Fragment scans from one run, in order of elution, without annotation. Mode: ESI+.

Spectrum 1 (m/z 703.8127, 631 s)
81.0311 = 2406, 87.0443 = 7085, 99.0803 = 2391, 117.0922 = 5635, 233.1768 = 2974, 305.8677 = 2332, 325.2235 = 3035, 365.1355 = 10000, 447.2939 = 3811, 467.3068 = 2571, 505.3328 = 2751, 621.4241 = 3513, 679.4587 = 3303, 703.8139 = 3738

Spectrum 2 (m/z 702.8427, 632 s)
81.0313 = 4604, 87.0442 = 6299, 117.0905 = 10000, 157.1210 = 4773, 186.1214 = 6045, 244.1652 = 5566, 247.8315 = 8335, 365.1384 = 7061, 447.2937 = 6016, 467.3152 = 5986, 563.3730 = 6382, 621.4221 = 5620, 679.4623 = 7485, 699.4828 = 7964

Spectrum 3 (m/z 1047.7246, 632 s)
87.0461 = 233, 117.0907 = 252, 505.3335 = 214, 679.4681 = 166, 795.5566 = 206, 911.6277 = 244, 1023.6961 = 172, 1024.7080 = 281, 1027.7170 = 174, 1044.2246 = 1262, 1044.7223 = 779, 1045.2465 = 1285, 1045.7469 = 1709, 1047.7267 = 10000

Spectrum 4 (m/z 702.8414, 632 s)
87.0435 = 9976, 117.0911 = 6260, 175.1336 = 6470, 186.1239 = 8232, 305.8669 = 6362, 365.1342 = 10000, 389.2543 = 6050, 438.2899 = 6440, 447.2934 = 8726, 467.3095 = 7065, 496.3303 = 8105, 621.4189 = 7168, 679.4591 = 7144, 699.4707 = 9170

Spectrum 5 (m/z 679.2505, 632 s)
293.1874 = 267, 337.1054 = 3557, 338.1023 = 1053, 365.1353 = 10000, 366.1396 = 2148, 380.2489 = 290, 495.3022 = 281, 496.2635 = 295, 663.4542 = 899, 664.4589 = 356, 676.4729 = 342, 677.3451 = 332, 677.4114 = 2852, 677.4822 = 267

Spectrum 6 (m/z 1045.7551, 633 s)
87.0435 = 3677, 99.0800 = 2306, 563.3673 = 1666, 621.4160 = 1873, 679.4707 = 2991, 737.5107 = 1918, 853.5827 = 1416, 854.5863 = 1621, 911.6200 = 1530, 951.6948 = 1826, 1024.2023 = 2808, 1024.7582 = 1416, 1044.2179 = 7441, 1045.7540 = 10000

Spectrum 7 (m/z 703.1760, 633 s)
87.0437 = 5732, 117.0902 = 10000, 186.1228 = 8359, 215.1470 = 6411, 233.1765 = 4749, 273.1879 = 6147, 365.1349 = 8208, 389.2500 = 4617, 438.2890 = 4419, 447.2953 = 4355, 505.3377 = 6782, 621.4186 = 4268, 679.4664 = 4727, 699.4809 = 6260

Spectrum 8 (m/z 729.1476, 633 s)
101.0693 = 479, 685.4363 = 10000, 686.4402 = 5098, 687.4464 = 1366, 705.4930 = 592, 705.8073 = 862, 706.1426 = 3438, 706.4848 = 4326, 706.8180 = 2576, 707.1642 = 1427, 725.5939 = 505, 725.8303 = 1132, 726.4976 = 540, 727.4763 = 5083

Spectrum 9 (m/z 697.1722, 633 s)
87.0434 = 6328, 99.0816 = 7925, 117.0912 = 7441, 157.1218 = 10000, 175.1342 = 6040, 215.1442 = 8843, 248.1661 = 5894, 267.1777 = 8066, 313.1968 = 6714, 380.7529 = 5605, 467.3103 = 8213, 505.3371 = 5557, 559.5253 = 5508, 695.4686 = 7100

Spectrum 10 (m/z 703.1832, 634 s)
87.0434 = 6724, 117.0916 = 6187, 325.2186 = 7651, 365.1345 = 9204, 389.2492 = 6812, 409.2654 = 6465, 438.2891 = 7222, 447.2958 = 7197, 496.3303 = 5884, 505.3338 = 10000, 554.8729 = 6187, 621.4147 = 5498, 679.4648 = 9160, 699.9738 = 5454

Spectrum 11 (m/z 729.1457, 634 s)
685.4351 = 10000, 686.4439 = 6504, 705.4728 = 660, 705.7945 = 767, 706.1520 = 6147, 706.4841 = 4932, 706.8221 = 3757, 707.1626 = 1107, 707.5038 = 728, 725.4894 = 2213, 725.8252 = 777, 726.1741 = 874, 726.4927 = 1204, 727.4772 = 4573

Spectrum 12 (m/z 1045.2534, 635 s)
87.0436 = 3538, 117.0888 = 1653, 389.2459 = 1381, 505.3335 = 2364, 563.3738 = 1737, 621.4144 = 2720, 622.4170 = 1444, 679.4548 = 3558, 737.5156 = 2427, 795.5413 = 2134, 853.5825 = 3286, 911.6375 = 2929, 1043.2712 = 1591, 1045.2443 = 10000

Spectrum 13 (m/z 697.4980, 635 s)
87.0428 = 10000, 117.0914 = 9517, 175.1329 = 4819, 215.1464 = 4539, 233.1797 = 5942, 247.8323 = 4780, 267.1776 = 7227, 409.2606 = 7227, 438.2874 = 6348, 438.7991 = 5342, 447.2928 = 10000, 467.3109 = 6387, 505.3349 = 6304, 679.4620 = 4900

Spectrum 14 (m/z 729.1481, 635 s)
685.4336 = 10000, 686.4360 = 6802, 687.4462 = 1655, 706.1521 = 6421, 706.4286 = 867, 706.4828 = 6914, 706.8140 = 4302, 707.1510 = 2004, 707.4904 = 1306, 725.4938 = 2974, 725.8239 = 1194, 726.1554 = 2084, 726.5022 = 822, 727.4755 = 3625

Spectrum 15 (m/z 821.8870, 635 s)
87.0422 = 4282, 229.1406 = 1130, 337.1109 = 1130, 786.0481 = 956, 802.8890 = 3696, 803.2178 = 2891, 803.5663 = 4197, 803.8857 = 1761, 819.2805 = 1239, 819.5929 = 1065, 819.9007 = 2261, 820.2358 = 3086, 820.3090 = 1434, 821.8917 = 10000

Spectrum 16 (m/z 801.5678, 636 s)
344.8976 = 3974, 409.2655 = 3671, 438.2945 = 5371, 467.3109 = 5399, 496.3276 = 5260, 496.8390 = 4438, 505.3369 = 5590, 525.3483 = 4740, 525.8516 = 4465, 583.3881 = 3563, 679.4561 = 4082, 737.5090 = 3918, 795.5511 = 6001, 801.5701 = 10000

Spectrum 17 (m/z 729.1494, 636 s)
685.4360 = 10000, 686.4428 = 4780, 687.4475 = 695, 706.1538 = 8848, 706.4843 = 7251, 706.8195 = 3616, 707.1609 = 1113, 707.4822 = 1287, 725.4935 = 1696, 725.5877 = 623, 725.8198 = 1675, 726.1457 = 807, 726.5109 = 572, 727.4745 = 2676

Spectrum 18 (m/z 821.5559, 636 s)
81.0307 = 2067, 87.0412 = 2637, 157.1241 = 2185, 258.1612 = 1212, 684.9645 = 1212, 706.4891 = 1188, 802.8690 = 1710, 803.2256 = 4988, 803.5559 = 2233, 818.6910 = 1045, 818.9214 = 1093, 819.6261 = 1472, 819.9056 = 4894, 821.5573 = 10000

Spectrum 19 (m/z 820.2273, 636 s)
81.0314 = 3206, 87.0436 = 8337, 117.0866 = 3974, 203.1287 = 3654, 359.2090 = 3654, 695.1530 = 3334, 706.4842 = 4423, 785.5201 = 3206, 802.8859 = 5323, 803.2142 = 9042, 816.0532 = 9940, 816.5580 = 7823, 817.0610 = 10000, 820.2389 = 7757

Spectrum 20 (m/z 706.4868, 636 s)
99.0800 = 234, 117.0917 = 214, 186.1210 = 181, 233.1739 = 193, 305.8727 = 208, 365.1360 = 619, 447.2944 = 184, 467.3098 = 182, 496.3306 = 210, 563.3721 = 205, 679.4593 = 235, 704.4965 = 515, 704.8362 = 613, 706.4862 = 10000

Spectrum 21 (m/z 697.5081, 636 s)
117.0904 = 10000, 175.1325 = 6362, 247.8354 = 6880, 267.1769 = 5879, 273.1866 = 5439, 306.2101 = 5801, 438.2934 = 7358, 447.2989 = 4961, 467.3126 = 4800, 496.3379 = 4519, 525.8408 = 6558, 563.3749 = 5000, 621.4233 = 5562, 679.4618 = 5918

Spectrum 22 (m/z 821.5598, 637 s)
87.0440 = 2959, 706.4398 = 1091, 764.5380 = 727, 787.0364 = 694, 802.9073 = 1405, 803.2341 = 2198, 803.5741 = 1091, 817.4571 = 777, 817.8912 = 760, 818.5789 = 1157, 819.2803 = 893, 819.5489 = 1025, 819.9092 = 1802, 821.5548 = 10000

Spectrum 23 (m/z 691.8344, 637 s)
99.0781 = 5718, 108.0860 = 8002, 115.0791 = 5336, 117.0896 = 10000, 137.1062 = 5428, 157.1201 = 6956, 175.1329 = 6860, 215.1429 = 5907, 234.1757 = 5525, 244.1640 = 5239, 389.2552 = 6096, 559.5338 = 6381, 689.4044 = 5810, 689.4468 = 8959

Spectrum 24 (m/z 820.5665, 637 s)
87.0462 = 2627, 117.0904 = 2581, 175.1311 = 2258, 365.1383 = 3088, 706.1629 = 2996, 802.8823 = 3271, 803.2223 = 9863, 803.5784 = 2305, 816.0650 = 2627, 816.5620 = 4700, 817.5607 = 2720, 818.0747 = 2766, 818.5295 = 2766, 820.5667 = 10000

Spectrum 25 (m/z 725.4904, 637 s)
81.0308 = 950, 87.0443 = 1329, 685.4391 = 10000, 686.4374 = 6323, 687.4492 = 1084, 706.1565 = 6538, 706.4850 = 8281, 706.8222 = 3252, 707.1659 = 1385, 722.5139 = 1218, 723.4993 = 894, 723.8401 = 1196, 723.8843 = 782, 725.4948 = 9106

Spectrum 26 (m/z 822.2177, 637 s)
87.0448 = 1507, 203.1297 = 1353, 337.1011 = 1397, 706.4741 = 1833, 706.8083 = 1353, 707.1776 = 1309, 802.8847 = 3515, 803.2209 = 4322, 803.5569 = 1725, 818.6115 = 1659, 820.1863 = 1485, 820.2281 = 2052, 820.5582 = 4496, 822.2198 = 10000

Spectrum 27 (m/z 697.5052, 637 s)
99.0806 = 6353, 175.1333 = 6030, 247.8333 = 6714, 267.1764 = 8374, 305.8750 = 6680, 371.2382 = 4404, 389.2496 = 7617, 409.2689 = 10000, 438.2906 = 5522, 447.2956 = 5415, 448.2957 = 4260, 467.3095 = 5923, 554.3646 = 5703, 563.3718 = 4983

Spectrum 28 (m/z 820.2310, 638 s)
87.0428 = 5312, 101.0691 = 2615, 312.2104 = 2200, 568.8736 = 2573, 802.8820 = 3694, 803.2161 = 2532, 807.2089 = 2241, 815.5644 = 3196, 816.0596 = 10000, 816.5573 = 4482, 817.0681 = 3943, 817.2216 = 2283, 818.2649 = 2324, 820.2397 = 5767

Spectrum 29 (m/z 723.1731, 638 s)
87.0417 = 880, 200.1196 = 909, 685.4339 = 10000, 686.3821 = 967, 686.4357 = 3247, 706.1484 = 952, 706.4998 = 1385, 706.8159 = 995, 719.5122 = 1154, 719.6033 = 866, 720.5038 = 866, 721.4938 = 1948, 721.5775 = 1111, 721.6211 = 967

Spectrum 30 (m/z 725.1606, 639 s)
185.1191 = 684, 664.4664 = 734, 685.4420 = 9771, 686.4438 = 3237, 687.4435 = 1035, 706.1584 = 5156, 706.4882 = 2925, 706.8262 = 3267, 707.1596 = 2181, 721.5104 = 965, 722.5231 = 1186, 723.1722 = 1598, 723.5119 = 2120, 725.1652 = 10000

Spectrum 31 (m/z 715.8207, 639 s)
101.1020 = 1451, 331.2266 = 1871, 337.1035 = 1832, 365.1229 = 1642, 424.2842 = 1451, 466.2981 = 2329, 584.9313 = 1451, 712.1552 = 1986, 712.4816 = 4162, 712.7207 = 1603, 713.4732 = 3284, 714.0446 = 1528, 714.1783 = 1603, 715.8199 = 10000

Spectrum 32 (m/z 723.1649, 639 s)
81.0322 = 1821, 87.0435 = 1494, 203.1270 = 1147, 619.3834 = 929, 684.0779 = 911, 685.4409 = 10000, 686.4429 = 3059, 706.1573 = 1494, 719.4885 = 1202, 719.9971 = 966, 720.4902 = 2186, 721.4186 = 1129, 721.5013 = 2277, 721.6038 = 1276

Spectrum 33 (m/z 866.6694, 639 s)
233.1205 = 662, 706.4845 = 790, 707.1505 = 1783, 780.0316 = 607, 805.6591 = 735, 813.2386 = 717, 823.1346 = 643, 839.6254 = 625, 863.5635 = 2059, 863.6819 = 938, 864.5963 = 3530, 864.7007 = 901, 865.1066 = 845, 866.6755 = 10000

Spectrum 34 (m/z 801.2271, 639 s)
87.0441 = 5645, 117.0906 = 5845, 389.2487 = 4475, 438.2909 = 7136, 447.2979 = 4555, 467.3101 = 8868, 496.3397 = 5283, 525.8624 = 5000, 563.3824 = 5037, 583.4109 = 4759, 679.4616 = 6411, 795.5460 = 5683, 799.5435 = 4675, 801.2327 = 10000

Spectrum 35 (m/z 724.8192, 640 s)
81.0305 = 805, 87.0445 = 2013, 99.0818 = 914, 117.0907 = 968, 685.4357 = 10000, 686.4459 = 2230, 706.1497 = 4440, 706.4906 = 5420, 706.8196 = 3395, 707.1682 = 1469, 721.5062 = 1959, 722.4989 = 849, 723.1730 = 2047, 724.8207 = 8894

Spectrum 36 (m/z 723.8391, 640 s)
87.0436 = 1884, 200.1214 = 971, 335.2168 = 1000, 525.8549 = 986, 685.4402 = 10000, 686.4384 = 3652, 706.1620 = 2421, 706.4953 = 1927, 720.2688 = 1130, 720.4972 = 1276, 720.5937 = 840, 721.5096 = 2421, 721.6340 = 971, 723.8340 = 1681

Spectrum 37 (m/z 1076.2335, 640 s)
145.0802 = 766, 707.4287 = 787, 725.2048 = 766, 938.3389 = 894, 1047.7551 = 894, 1048.1803 = 851, 1048.2509 = 2468, 1048.7135 = 1000, 1054.2327 = 809, 1073.0343 = 809, 1073.2358 = 2405, 1073.7664 = 3574, 1074.2628 = 1893, 1076.2371 = 10000

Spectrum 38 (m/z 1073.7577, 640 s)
87.0434 = 10000, 158.9710 = 2711, 175.1339 = 3729, 341.1895 = 2881, 365.1364 = 3644, 744.8538 = 2711, 965.6804 = 4574, 1046.9868 = 2965, 1052.7373 = 3898, 1053.2422 = 2965, 1069.7302 = 2965, 1070.7545 = 6271, 1071.7965 = 4152, 1073.7512 = 9406

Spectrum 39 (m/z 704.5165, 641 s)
99.0806 = 7083, 117.0906 = 8777, 247.8269 = 4322, 267.1764 = 6857, 305.8686 = 5367, 365.1351 = 10000, 409.2653 = 6230, 447.2903 = 7246, 505.3347 = 3934, 525.3440 = 3993, 563.3788 = 5082, 621.4225 = 7290, 679.4637 = 8287, 699.4887 = 3861

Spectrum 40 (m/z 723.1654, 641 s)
203.1311 = 1084, 319.2160 = 997, 685.4352 = 10000, 686.4296 = 3513, 698.4619 = 1031, 706.1691 = 1975, 718.1708 = 1206, 719.5918 = 979, 719.8192 = 1066, 720.4705 = 1031, 721.4962 = 3303, 721.5433 = 1102, 721.6177 = 1031, 723.1599 = 3008

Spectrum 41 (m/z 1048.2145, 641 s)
99.0790 = 149, 447.2932 = 144, 505.3329 = 186, 563.3710 = 163, 737.5172 = 168, 738.4945 = 154, 795.5401 = 267, 853.5950 = 256, 969.6681 = 144, 1045.2450 = 767, 1045.7543 = 971, 1046.2645 = 644, 1046.7094 = 419, 1048.2283 = 10000

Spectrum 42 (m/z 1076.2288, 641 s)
87.0450 = 2661, 157.1261 = 673, 962.1537 = 532, 978.1846 = 720, 1025.5635 = 579, 1033.1337 = 532, 1047.7203 = 1346, 1048.7460 = 1205, 1049.7179 = 767, 1053.2330 = 1143, 1073.2449 = 1643, 1073.7559 = 2488, 1074.2554 = 1643, 1076.2323 = 10000

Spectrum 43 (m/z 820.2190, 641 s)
81.0311 = 4277, 87.0450 = 8110, 706.4860 = 5444, 802.8277 = 2389, 803.2269 = 5723, 814.8837 = 2556, 816.0585 = 8999, 816.5542 = 10000, 816.6995 = 2944, 817.0729 = 3945, 817.5514 = 2444, 817.6764 = 2722, 818.0686 = 2444, 818.2515 = 3167

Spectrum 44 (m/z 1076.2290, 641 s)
81.0287 = 328, 87.0428 = 889, 115.0800 = 328, 620.4196 = 367, 1024.2024 = 367, 1047.7266 = 995, 1048.2355 = 812, 1048.7437 = 870, 1052.7181 = 435, 1053.2356 = 425, 1073.2513 = 1971, 1073.7666 = 2261, 1074.2485 = 2271, 1076.2255 = 10000

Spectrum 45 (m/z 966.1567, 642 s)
87.0520 = 1848, 99.0845 = 2610, 158.1291 = 1686, 342.2058 = 1606, 706.1503 = 2490, 803.5547 = 1767, 806.6984 = 1647, 942.6399 = 1647, 962.1337 = 2852, 962.6540 = 4377, 963.1824 = 2731, 963.6762 = 2531, 964.1940 = 2932, 966.1578 = 10000

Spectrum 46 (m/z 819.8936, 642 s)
337.1017 = 2615, 354.2317 = 2844, 531.4112 = 2111, 582.8736 = 2339, 757.5665 = 2156, 803.2184 = 2432, 815.5594 = 2935, 815.9952 = 2202, 816.0562 = 7705, 816.5598 = 7842, 816.6525 = 2522, 817.0601 = 3164, 817.5524 = 3394, 819.9014 = 10000

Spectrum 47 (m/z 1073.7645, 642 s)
87.0413 = 2925, 99.0786 = 2722, 115.0764 = 2722, 261.1646 = 3264, 399.2374 = 2788, 592.3802 = 2925, 780.1628 = 2380, 799.7910 = 2177, 916.8295 = 2245, 951.7015 = 3538, 1048.2446 = 3743, 1052.7418 = 3401, 1053.2166 = 5645, 1073.7502 = 10000

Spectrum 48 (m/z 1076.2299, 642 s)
99.0783 = 422, 145.0875 = 422, 203.1247 = 512, 687.4748 = 357, 1024.1993 = 349, 1047.7395 = 804, 1048.2096 = 366, 1048.2449 = 422, 1052.7113 = 357, 1053.2211 = 496, 1073.2555 = 1088, 1073.7598 = 2072, 1074.2476 = 1007, 1076.2312 = 10000

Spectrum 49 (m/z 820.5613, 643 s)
87.0428 = 4957, 99.0810 = 2327, 101.0693 = 3620, 706.8331 = 2672, 725.4980 = 3060, 802.8921 = 2414, 803.2253 = 5776, 816.5555 = 3492, 817.0690 = 3706, 817.5946 = 2888, 817.8958 = 2327, 818.2471 = 2500, 818.5837 = 3835, 820.5544 = 10000

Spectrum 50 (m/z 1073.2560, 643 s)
87.0452 = 8599, 117.0919 = 4736, 359.1935 = 2896, 571.3945 = 3157, 597.0000 = 3071, 706.1724 = 3157, 757.0751 = 3071, 1024.1877 = 3420, 1053.2318 = 5703, 1053.7142 = 3420, 1070.7402 = 3071, 1071.2808 = 3948, 1073.2410 = 9561, 1073.2678 = 10000

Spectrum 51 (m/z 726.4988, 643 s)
87.0453 = 1039, 117.0893 = 546, 685.4322 = 2408, 686.4379 = 1671, 706.1528 = 927, 706.4896 = 1147, 706.8190 = 1438, 707.1539 = 572, 723.1674 = 750, 723.4935 = 715, 723.8292 = 745, 724.4932 = 606, 724.8187 = 10000, 726.5065 = 1489

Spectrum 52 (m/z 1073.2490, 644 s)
87.0439 = 10000, 261.1722 = 1702, 488.3262 = 1702, 493.3297 = 1328, 533.3276 = 1328, 612.0883 = 1577, 913.8216 = 1411, 983.6547 = 1536, 1052.7213 = 3403, 1053.2075 = 4731, 1057.7034 = 1743, 1069.5577 = 1619, 1070.7716 = 2947, 1073.2465 = 9878

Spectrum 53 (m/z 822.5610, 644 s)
87.0437 = 2190, 802.8707 = 1324, 803.2250 = 4398, 803.5487 = 1477, 803.8604 = 917, 806.9014 = 1324, 819.8921 = 2530, 820.1999 = 1222, 820.2577 = 1358, 820.4524 = 951, 820.5574 = 3904, 820.9219 = 1851, 821.0504 = 2038, 822.5590 = 10000

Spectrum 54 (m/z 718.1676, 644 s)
81.0299 = 1899, 87.0432 = 4673, 117.0922 = 2620, 186.1248 = 1048, 228.1445 = 1005, 337.1045 = 3296, 553.3719 = 1245, 678.4407 = 1048, 715.0926 = 1026, 715.4745 = 6924, 715.6013 = 1855, 715.8189 = 10000, 716.1528 = 8647, 716.4937 = 1354

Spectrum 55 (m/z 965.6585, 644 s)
265.1483 = 603, 337.1010 = 674, 369.2496 = 727, 503.1725 = 727, 795.5471 = 620, 942.3163 = 603, 961.1678 = 1472, 961.6782 = 2181, 962.6561 = 620, 963.1821 = 1472, 963.3825 = 993, 963.6804 = 2340, 963.8208 = 798, 965.6680 = 10000

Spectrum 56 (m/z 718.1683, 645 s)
87.0442 = 2568, 139.0724 = 1630, 200.1210 = 1575, 258.1649 = 1658, 325.2686 = 1685, 337.1003 = 3232, 389.2506 = 1796, 408.7670 = 1492, 621.4066 = 1547, 715.4930 = 5718, 715.7641 = 1520, 715.8157 = 10000, 716.1499 = 4861, 716.4875 = 2900

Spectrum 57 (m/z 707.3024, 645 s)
365.1351 = 10000, 366.1392 = 2719, 438.2907 = 2382, 447.2894 = 2643, 467.3117 = 2028, 505.3340 = 2458, 563.3771 = 2120, 621.4162 = 2964, 679.4607 = 2228, 704.4917 = 4072, 704.8486 = 3887, 705.1682 = 2934, 705.4709 = 3996, 705.7986 = 4641

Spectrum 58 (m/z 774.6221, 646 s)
117.0908 = 2057, 158.9653 = 1329, 175.1333 = 1202, 242.2882 = 1487, 706.1539 = 1266, 706.6337 = 10000, 707.6407 = 7310, 725.5005 = 1298, 725.8089 = 1582, 726.8531 = 1772, 728.6086 = 1519, 770.6211 = 1456, 771.4941 = 1487, 771.9548 = 1519

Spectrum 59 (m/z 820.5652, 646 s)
87.0441 = 2929, 88.0480 = 2547, 229.1403 = 2866, 496.3203 = 3820, 501.8329 = 2803, 651.4597 = 3120, 737.5025 = 2803, 800.5258 = 3185, 802.8874 = 10000, 803.2245 = 6050, 816.5617 = 5859, 817.0633 = 4903, 818.9131 = 4394, 820.5757 = 6558

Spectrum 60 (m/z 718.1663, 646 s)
87.0427 = 3738, 117.0900 = 3384, 157.1216 = 1750, 233.1778 = 2078, 257.1622 = 1781, 283.2660 = 2374, 317.2072 = 1899, 447.2888 = 2047, 525.3631 = 1929, 621.4231 = 2167, 715.4780 = 8159, 715.8190 = 10000, 716.1482 = 7183, 716.4841 = 4807

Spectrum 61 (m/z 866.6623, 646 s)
244.1756 = 3460, 499.6901 = 2515, 778.5242 = 2327, 786.5147 = 2579, 797.4748 = 2264, 802.8932 = 2642, 862.2680 = 4340, 862.5893 = 2579, 863.5706 = 9499, 863.7148 = 6228, 864.5759 = 10000, 864.8096 = 3648, 864.9424 = 3083, 865.0983 = 3710

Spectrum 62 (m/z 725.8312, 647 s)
81.0306 = 396, 87.0433 = 634, 117.0902 = 424, 186.1211 = 407, 233.1706 = 379, 267.1769 = 357, 685.4352 = 1867, 686.4396 = 1056, 706.1533 = 721, 723.1610 = 1367, 723.4990 = 1449, 723.8393 = 1669, 724.1780 = 899, 725.8298 = 10000

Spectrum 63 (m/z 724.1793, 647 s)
81.0329 = 1545, 87.0436 = 4102, 175.1353 = 1917, 203.1262 = 1575, 267.1762 = 2303, 389.2486 = 2200, 409.2816 = 1367, 467.3120 = 1367, 621.4177 = 2051, 685.4349 = 10000, 686.4296 = 4607, 721.5054 = 2229, 722.5115 = 1678, 724.1728 = 4800

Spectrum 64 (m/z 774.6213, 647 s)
158.9743 = 849, 564.1298 = 660, 706.6290 = 10000, 706.8028 = 1368, 707.6351 = 4592, 708.6440 = 975, 726.1715 = 1053, 728.6193 = 786, 736.4875 = 881, 744.1823 = 818, 759.7172 = 692, 769.1764 = 944, 771.0266 = 1038, 771.8427 = 707

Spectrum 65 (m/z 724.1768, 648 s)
87.0436 = 3560, 99.0799 = 1681, 117.0900 = 2175, 200.1190 = 1455, 389.2464 = 1567, 447.2950 = 2218, 563.3724 = 2020, 621.4373 = 1836, 679.4495 = 1567, 685.4318 = 10000, 686.4365 = 3616, 721.4974 = 1921, 722.5057 = 1455, 724.1743 = 5352

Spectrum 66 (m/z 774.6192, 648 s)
87.0416 = 446, 284.9693 = 614, 572.9512 = 460, 706.6290 = 10000, 707.5807 = 544, 707.6327 = 6431, 708.6455 = 1311, 709.6583 = 739, 724.8363 = 530, 725.4861 = 753, 729.6002 = 684, 744.1130 = 474, 761.9592 = 586, 771.0395 = 795

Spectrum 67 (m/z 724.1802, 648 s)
81.0320 = 1843, 87.0443 = 2822, 233.1745 = 2072, 247.8290 = 3066, 248.1606 = 2218, 286.8575 = 1794, 438.2893 = 1827, 467.3122 = 2496, 496.3232 = 1876, 679.4597 = 2756, 685.4363 = 10000, 686.4336 = 4160, 721.5001 = 2463, 724.1769 = 9199

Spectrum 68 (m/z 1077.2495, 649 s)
117.0926 = 384, 429.2834 = 359, 505.3349 = 415, 737.5012 = 440, 1073.2487 = 1195, 1073.7656 = 962, 1074.2505 = 1094, 1074.7296 = 924, 1074.7797 = 1365, 1075.2446 = 384, 1075.3127 = 390, 1075.5923 = 434, 1075.7252 = 5195, 1077.2454 = 10000

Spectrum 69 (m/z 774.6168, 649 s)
81.0691 = 582, 178.9408 = 950, 226.9508 = 781, 233.1726 = 704, 417.1053 = 612, 585.2017 = 689, 706.6295 = 10000, 707.6309 = 6187, 708.6547 = 1041, 725.4844 = 674, 725.8290 = 1654, 771.0238 = 582, 771.6129 = 766, 772.0220 = 1041

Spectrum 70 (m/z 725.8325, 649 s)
81.0307 = 308, 99.0798 = 341, 117.0897 = 403, 175.1321 = 330, 363.9142 = 298, 447.2909 = 331, 679.4552 = 275, 685.4343 = 847, 686.4371 = 428, 723.1626 = 461, 723.5012 = 473, 723.8494 = 781, 724.1797 = 883, 725.8317 = 10000

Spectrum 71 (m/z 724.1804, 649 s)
87.0435 = 3875, 117.0901 = 4084, 175.1349 = 2191, 247.8307 = 2161, 305.8720 = 2384, 325.2158 = 2131, 438.2871 = 3518, 447.2881 = 3413, 621.4195 = 2966, 679.4573 = 2474, 685.4344 = 10000, 686.4419 = 2220, 721.5071 = 2520, 724.1784 = 7676

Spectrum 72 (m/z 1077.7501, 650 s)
115.0754 = 597, 197.1112 = 467, 795.5406 = 476, 1048.2212 = 495, 1069.8794 = 476, 1073.7393 = 681, 1074.2407 = 1102, 1074.7557 = 1326, 1075.2692 = 1354, 1075.4919 = 737, 1075.6296 = 495, 1075.7217 = 6396, 1076.2296 = 10000, 1077.7518 = 9557

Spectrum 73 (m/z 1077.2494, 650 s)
87.0431 = 273, 725.4968 = 273, 737.5057 = 361, 911.6187 = 278, 1048.2263 = 312, 1073.2494 = 512, 1073.7396 = 551, 1074.2687 = 1116, 1074.7791 = 1560, 1075.0818 = 244, 1075.2831 = 887, 1075.5999 = 244, 1075.7239 = 3225, 1077.2495 = 10000

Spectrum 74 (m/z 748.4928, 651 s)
676.5791 = 1730, 701.4974 = 1425, 724.8211 = 3308, 725.1693 = 1247, 725.4960 = 9541, 725.8353 = 10000, 726.1707 = 7202, 726.5020 = 2698, 726.8340 = 1884, 744.4961 = 1553, 744.8342 = 2671, 745.1869 = 3665, 745.5241 = 2927, 746.8503 = 1349

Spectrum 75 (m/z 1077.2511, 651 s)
87.0437 = 193, 175.1364 = 307, 795.5480 = 451, 911.6180 = 283, 1052.7125 = 344, 1073.2418 = 295, 1073.7466 = 533, 1074.2651 = 1327, 1074.4575 = 217, 1074.7810 = 1118, 1075.2817 = 1053, 1075.6266 = 311, 1075.7166 = 2057, 1077.2513 = 10000

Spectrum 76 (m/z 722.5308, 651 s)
81.0298 = 7231, 99.0784 = 6924, 117.0903 = 10000, 380.2475 = 7114, 409.2635 = 7617, 438.7965 = 7729, 447.2922 = 9268, 467.3130 = 8501, 505.3385 = 7925, 525.3503 = 9844, 554.3773 = 6924, 679.4556 = 7310, 685.4359 = 8770, 718.5058 = 9307

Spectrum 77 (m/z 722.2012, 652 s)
99.0798 = 6582, 117.0912 = 10000, 233.1742 = 9712, 305.8696 = 7871, 313.1993 = 6646, 389.2503 = 7002, 447.2924 = 7549, 467.3139 = 6064, 505.3350 = 7549, 525.3503 = 6099, 563.3748 = 6934, 621.4169 = 9805, 679.4511 = 8872, 685.4321 = 7905

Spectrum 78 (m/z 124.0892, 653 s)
83.0599 = 242, 105.8549 = 129, 124.0863 = 10000

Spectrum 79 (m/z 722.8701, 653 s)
81.0310 = 5757, 99.0792 = 5659, 117.0901 = 7358, 175.1338 = 4812, 305.8722 = 4788, 438.2902 = 5308, 438.7876 = 5615, 447.2869 = 5425, 467.8106 = 6509, 505.3348 = 4812, 563.3743 = 5659, 621.4130 = 6299, 679.4636 = 5024, 685.4307 = 10000

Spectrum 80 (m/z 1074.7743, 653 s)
115.0755 = 3592, 175.1323 = 2775, 186.1223 = 3999, 365.1463 = 2286, 621.4103 = 2531, 679.4645 = 2122, 680.4688 = 2694, 737.5038 = 2653, 795.5635 = 2000, 853.5842 = 3063, 854.5832 = 2858, 911.6326 = 3143, 969.6692 = 2286, 1074.7765 = 10000

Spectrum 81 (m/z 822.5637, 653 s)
87.0424 = 934, 117.0931 = 628, 175.1325 = 628, 445.2789 = 479, 496.3270 = 557, 554.3893 = 542, 786.5444 = 487, 802.8784 = 636, 803.2082 = 581, 819.8929 = 1005, 820.2455 = 801, 820.5743 = 1664, 820.9094 = 1232, 822.5685 = 10000

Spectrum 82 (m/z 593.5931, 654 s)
282.2802 = 887, 309.3253 = 2241, 310.1767 = 439, 310.3095 = 8281, 311.3164 = 2830, 327.3382 = 3203, 549.5530 = 542, 590.0662 = 812, 590.3577 = 467, 590.4025 = 793, 590.8890 = 495, 591.4012 = 663, 591.5056 = 560, 593.5988 = 10000

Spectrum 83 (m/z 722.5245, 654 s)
117.0893 = 6338, 175.1324 = 10000, 267.1732 = 5767, 325.2157 = 6865, 380.2440 = 6172, 389.2498 = 6221, 409.2651 = 7656, 438.2889 = 8276, 447.2899 = 6699, 467.3077 = 9834, 467.8082 = 5000, 505.3358 = 5742, 679.4595 = 5073, 685.4371 = 7227

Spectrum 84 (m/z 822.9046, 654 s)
87.0443 = 984, 175.1321 = 1042, 203.1265 = 884, 331.2209 = 856, 554.3713 = 927, 615.6108 = 827, 819.5835 = 942, 819.8920 = 1812, 820.2368 = 1155, 820.5696 = 4052, 820.9100 = 3339, 821.0573 = 1626, 821.2587 = 1741, 822.9029 = 10000

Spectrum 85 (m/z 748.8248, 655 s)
331.2015 = 832, 615.5717 = 1460, 701.4772 = 774, 725.4979 = 8467, 725.8347 = 10000, 726.1605 = 4629, 726.5025 = 1577, 726.8337 = 1066, 744.8221 = 2161, 745.1605 = 2686, 745.5073 = 2102, 745.5931 = 1313, 746.4208 = 992, 746.5958 = 1139

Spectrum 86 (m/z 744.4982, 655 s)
87.0448 = 2688, 226.9507 = 1608, 676.6107 = 1058, 701.4871 = 1014, 725.4988 = 7405, 725.7369 = 1300, 725.8348 = 10000, 726.1656 = 8770, 726.4985 = 1432, 741.5734 = 1168, 742.0971 = 1366, 742.1900 = 1234, 742.8519 = 3834, 744.5062 = 7137

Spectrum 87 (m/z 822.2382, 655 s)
81.0295 = 485, 99.0832 = 628, 101.0719 = 493, 117.0887 = 727, 226.9515 = 1561, 554.8797 = 610, 795.5474 = 485, 797.8646 = 610, 803.5436 = 906, 819.8846 = 619, 819.9358 = 717, 820.2358 = 1587, 820.5805 = 951, 822.2339 = 10000

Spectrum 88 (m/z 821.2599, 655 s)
99.0784 = 8939, 325.2211 = 8585, 447.2945 = 6702, 467.3071 = 8700, 554.3751 = 10000, 554.8575 = 6467, 616.5856 = 6587, 725.4971 = 7175, 726.5274 = 6114, 737.4673 = 8466, 815.7418 = 6114, 817.4893 = 8351, 818.5716 = 7643, 819.1054 = 6702

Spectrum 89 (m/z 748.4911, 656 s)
615.5855 = 1600, 725.4949 = 10000, 725.8334 = 9126, 726.0734 = 1206, 726.1648 = 9062, 726.5038 = 5220, 726.8329 = 2952, 744.5029 = 4636, 744.8425 = 4553, 745.1671 = 5425, 745.5009 = 1642, 745.5557 = 1393, 745.8399 = 1143, 745.8647 = 1185

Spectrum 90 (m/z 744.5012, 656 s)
87.0426 = 1233, 200.1206 = 722, 365.1365 = 834, 677.5963 = 747, 724.8163 = 1083, 725.4949 = 2876, 725.8372 = 6875, 726.1643 = 3611, 726.5093 = 897, 741.1730 = 959, 742.0004 = 847, 742.5016 = 1295, 742.8468 = 2117, 744.5026 = 10000

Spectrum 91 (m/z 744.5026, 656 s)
87.0441 = 1970, 115.0764 = 923, 229.1460 = 823, 302.2087 = 836, 725.4989 = 7729, 725.8322 = 6807, 726.1772 = 3865, 726.5045 = 2008, 741.2004 = 960, 741.5082 = 885, 741.9960 = 735, 742.5129 = 2344, 742.8472 = 3191, 744.4991 = 10000

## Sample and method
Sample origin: Homo sapiens
Acquired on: maXis
Preparation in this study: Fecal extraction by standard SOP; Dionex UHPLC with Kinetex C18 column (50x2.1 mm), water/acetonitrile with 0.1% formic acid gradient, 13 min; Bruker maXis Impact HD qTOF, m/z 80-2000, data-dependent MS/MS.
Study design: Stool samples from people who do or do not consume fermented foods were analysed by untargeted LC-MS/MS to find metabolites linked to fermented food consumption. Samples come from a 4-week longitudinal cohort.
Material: feces
Dataset: Danone fermentation study
Accession: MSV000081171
